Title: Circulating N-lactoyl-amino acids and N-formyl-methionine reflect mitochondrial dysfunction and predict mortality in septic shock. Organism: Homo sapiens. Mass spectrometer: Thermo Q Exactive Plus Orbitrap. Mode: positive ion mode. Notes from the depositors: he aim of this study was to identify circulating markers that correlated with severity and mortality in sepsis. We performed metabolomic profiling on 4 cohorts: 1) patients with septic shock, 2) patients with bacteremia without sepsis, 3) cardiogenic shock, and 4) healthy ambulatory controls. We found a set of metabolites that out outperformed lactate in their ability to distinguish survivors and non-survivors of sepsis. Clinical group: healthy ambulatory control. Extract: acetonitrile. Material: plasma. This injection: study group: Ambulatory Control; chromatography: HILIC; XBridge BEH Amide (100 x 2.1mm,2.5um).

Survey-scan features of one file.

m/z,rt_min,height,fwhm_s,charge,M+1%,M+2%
147.076,2.34,3.9e4,12,-,-,-
213.159,2.34,3.8e4,19,-,-,-
440.337,2.34,3.8e4,8,-,-,-
440.276,2.34,3.7e4,10,-,-,-
615.244,2.34,3.6e4,11,-,-,-
80.049,2.36,5.5e5,103,-,-,-
118.086,2.36,4.6e5,5,-,-,-
558.294,2.36,3.3e5,12,1,24,-
386.290,2.36,2.3e5,32,-,-,-
127.086,2.36,1.6e5,13,-,-,-
338.232,2.36,1.2e5,30,-,-,-
973.622,2.36,9.8e4,10,1,53,-
104.104,2.36,8.5e4,28,-,-,-
977.654,2.36,7.2e4,13,1,80,-
536.295,2.36,5.9e4,16,-,-,-
73.076,2.36,5.6e4,4,-,-,-
201.138,2.36,5.2e4,10,-,-,-
540.305,2.36,5.0e4,10,-,-,-
416.337,2.36,4.8e4,25,-,-,-
85.028,2.36,4.8e4,35,-,-,-
146.060,2.36,4.2e4,15,-,-,-
460.281,2.36,3.8e4,12,-,-,-
999.633,2.36,3.6e4,8,-,-,-
238.107,2.36,3.5e4,15,-,-,-
176.139,2.36,3.4e4,13,-,-,-
99.092,2.36,3.3e4,10,-,-,-
963.639,2.38,1.1e5,8,1,39,-
251.127,2.38,1.0e5,12,-,-,-
492.307,2.38,7.6e4,19,-,-,-
495.975,2.38,7.5e4,10,-,-,-
990.658,2.38,7.2e4,14,-,-,-
496.216,2.38,6.9e4,19,-,-,-
997.622,2.38,6.7e4,16,-,-,-
483.363,2.40,2.6e5,24,-,-,-
177.066,2.40,1.6e5,14,-,-,-
496.399,2.40,9.8e4,7,-,-,-
552.377,2.40,7.2e4,16,-,-,-
218.150,2.40,6.3e4,11,-,-,-
151.061,2.40,4.8e4,11,-,-,-
251.077,2.40,4.2e4,7,-,-,-
212.164,2.40,3.3e4,7,-,-,-
178.086,2.40,3.1e4,9,-,-,-
456.299,2.40,3.1e4,22,-,-,-
144.102,2.40,3.0e4,14,-,-,-
534.295,2.42,8.5e5,16,1,29,-
175.048,2.42,2.0e5,12,-,-,-
274.183,2.42,7.9e4,28,-,-,-
448.306,2.42,7.3e4,22,-,-,-
532.280,2.42,5.2e4,10,-,-,-
171.087,2.42,4.4e4,23,-,-,-
327.008,2.42,3.8e4,16,-,-,-
339.133,2.42,3.5e4,6,-,-,-
160.097,2.44,4.3e5,11,1,9,-
504.308,2.44,2.4e5,25,1,43,-
516.305,2.44,1.9e5,13,1,27,-
86.096,2.44,1.7e5,46,-,-,-
129.066,2.44,1.2e5,10,-,-,-
104.992,2.44,1.0e5,19,-,-,-
318.254,2.44,8.8e4,24,-,-,-
452.277,2.44,7.5e4,31,-,-,-
134.081,2.44,6.9e4,10,-,-,-
387.293,2.44,5.8e4,29,-,-,-
585.260,2.44,5.3e4,26,-,-,-
276.199,2.44,4.6e4,5,-,-,-
106.086,2.44,4.6e4,9,-,-,-
194.081,2.44,3.9e4,17,-,-,-
84.081,2.44,3.5e4,14,-,-,-
235.173,2.44,3.4e4,9,-,-,-
243.134,2.44,3.3e4,9,-,-,-
548.275,2.44,3.3e4,10,-,-,-
540.365,2.46,1.2e5,36,1,29,-
524.275,2.46,9.4e4,15,1,34,-
109.032,2.46,8.1e4,8,-,-,-
148.097,2.46,5.6e4,8,-,-,-
138.066,2.46,4.0e4,49,-,-,-
157.097,2.46,3.7e4,11,-,-,-
145.097,2.46,3.5e4,10,-,-,-
388.305,2.48,1.1e5,32,1,28,-
129.102,2.48,1.1e5,10,-,-,-
162.055,2.48,3.4e4,27,-,-,-
454.292,2.50,7.3e5,27,1,25,-
500.275,2.50,2.7e5,22,1,25,-
141.004,2.50,3.9e4,9,-,-,-
182.078,2.50,3.7e4,12,-,-,-
101.107,2.50,3.6e4,11,-,-,-
117.102,2.50,3.3e4,55,-,-,-
490.290,2.52,2.8e5,11,1,24,-
476.276,2.52,1.3e5,22,1,27,-
516.249,2.52,4.4e4,9,-,-,-
603.298,2.52,3.4e4,16,-,-,-
302.232,2.54,5.1e5,21,1,18,-
114.091,2.54,4.3e5,19,-,-,-
384.274,2.54,9.1e4,31,-,-,-
506.264,2.54,8.4e4,10,1,27,-
336.216,2.54,4.1e4,21,-,-,-
522.257,2.54,3.6e4,9,-,-,-
312.217,2.56,5.9e5,21,-,-,-
167.079,2.56,9.3e4,9,-,-,-
231.084,2.56,4.2e4,10,-,-,-
162.986,2.56,3.4e4,10,-,-,-
172.040,2.59,6.1e5,4,-,-,-
140.071,2.59,4.4e4,14,-,-,-
140.068,2.61,6.8e4,17,-,-,-
102.066,2.63,3.4e5,11,1,5,-
550.290,2.63,3.9e4,32,1,30,-
172.040,2.65,8.8e5,5,1,6,5
199.082,2.65,1.4e5,14,1,8,-
313.219,2.65,1.1e5,29,-,-,-
191.017,2.65,6.1e4,10,-,-,-
330.227,2.65,5.4e4,23,-,-,-
188.014,2.65,5.0e4,9,-,-,-
488.277,2.65,3.0e4,33,-,-,-
86.060,2.67,3.3e5,14,1,6,-
300.217,2.67,2.9e5,22,1,18,-
450.321,2.67,2.4e5,35,-,-,-
150.058,2.67,2.1e5,13,-,-,-
358.258,2.67,1.8e5,30,1,20,-
291.222,2.67,9.7e4,22,-,-,-
433.314,2.67,6.8e4,37,-,-,-
221.064,2.67,6.1e4,13,-,-,-
211.119,2.67,3.0e4,11,-,-,-
116.071,2.69,6.5e5,13,1,6,-
167.093,2.69,1.3e5,14,1,11,-
174.091,2.69,8.4e4,10,-,-,-
123.941,2.69,3.7e4,34,-,-,-
105.037,2.69,3.0e4,14,-,-,-
267.077,2.71,6.0e4,13,-,-,-
144.927,2.71,6.0e4,17,-,-,-
414.300,2.73,1.5e5,37,1,29,-
114.091,2.76,4.2e5,24,-,-,-
432.310,2.76,2.3e5,37,-,-,-
128.953,2.76,1.3e5,17,-,-,-
142.061,2.76,8.5e4,11,-,-,-
451.324,2.76,6.8e4,38,1,19,-
245.095,2.76,4.4e4,11,-,-,-
158.081,2.76,4.2e4,13,-,-,-
512.334,2.78,5.8e5,27,1,27,6
199.108,2.78,2.5e5,14,1,11,-
107.967,2.78,1.3e5,32,-,-,-
271.165,2.78,1.2e5,31,-,-,-
235.119,2.78,5.1e4,14,-,-,-
146.081,2.78,4.9e4,11,-,-,-
467.348,2.78,3.6e4,37,-,-,-
212.103,2.80,4.2e4,11,-,-,-
128.082,2.82,1.9e5,9,-,-,-
112.039,2.82,6.0e4,13,-,-,-
154.097,2.82,3.6e4,13,-,-,-
248.168,2.84,6.5e4,22,-,-,-
245.128,2.84,4.7e4,9,-,-,-
290.230,2.84,4.1e4,22,-,-,-
234.085,2.84,4.0e4,21,-,-,-
167.074,2.84,3.9e4,10,-,-,-
132.987,2.86,1.3e5,13,-,-,-
135.997,2.86,9.2e4,13,-,-,-
198.062,2.86,3.2e4,11,-,-,-
307.053,2.86,3.1e4,23,-,-,-
85.028,2.88,7.9e4,25,-,-,-
140.082,2.92,2.0e5,14,1,7,-
360.274,2.92,1.5e5,27,1,22,-
240.003,2.92,1.1e5,15,-,-,-
143.081,2.92,6.5e4,19,-,-,-
375.098,2.92,3.9e4,21,-,-,-
356.243,2.92,3.7e4,43,-,-,-
174.055,2.92,3.4e4,19,-,-,-
224.029,2.95,5.0e5,16,1,11,-
124.087,2.95,4.0e5,39,1,7,-
430.161,2.95,4.3e4,18,-,-,-
376.062,2.97,1.2e5,12,1,18,-
263.089,2.97,7.5e4,11,-,-,-
437.104,2.97,6.0e4,12,-,-,-
123.079,2.97,3.1e4,5,-,-,-
324.059,2.99,4.1e5,10,1,11,7
534.316,2.99,2.5e5,27,1,22,-
472.303,2.99,1.6e5,33,1,30,-
359.124,2.99,1.3e5,17,-,-,-
479.229,2.99,1.1e5,41,1,30,-
341.156,2.99,9.3e4,10,-,-,-
188.054,2.99,7.5e4,11,-,-,-
101.071,2.99,7.2e4,86,-,-,-
215.070,2.99,6.4e4,9,-,-,-
386.124,2.99,6.1e4,16,-,-,-
162.058,2.99,5.9e4,25,-,-,-
232.981,2.99,5.2e4,12,-,-,-
804.551,2.99,4.2e4,16,-,-,-
330.097,2.99,4.0e4,14,-,-,-
289.071,2.99,3.5e4,16,-,-,-
173.078,2.99,3.3e4,10,-,-,-
308.085,3.01,7.8e5,9,1,11,2
305.085,3.01,6.7e5,10,1,12,-
321.059,3.01,2.6e5,11,1,11,6
154.061,3.01,2.4e5,11,1,8,-
166.072,3.01,7.9e4,12,-,-,-
288.087,3.01,4.8e4,16,-,-,-
156.015,3.01,4.1e4,12,-,-,-
151.061,3.03,3.5e5,12,1,8,-
185.092,3.03,1.9e5,11,1,8,-
283.104,3.03,1.4e5,12,-,-,-
293.147,3.03,9.1e4,28,1,15,-
285.071,3.03,8.9e4,20,1,15,-
197.005,3.03,8.5e4,12,-,-,-
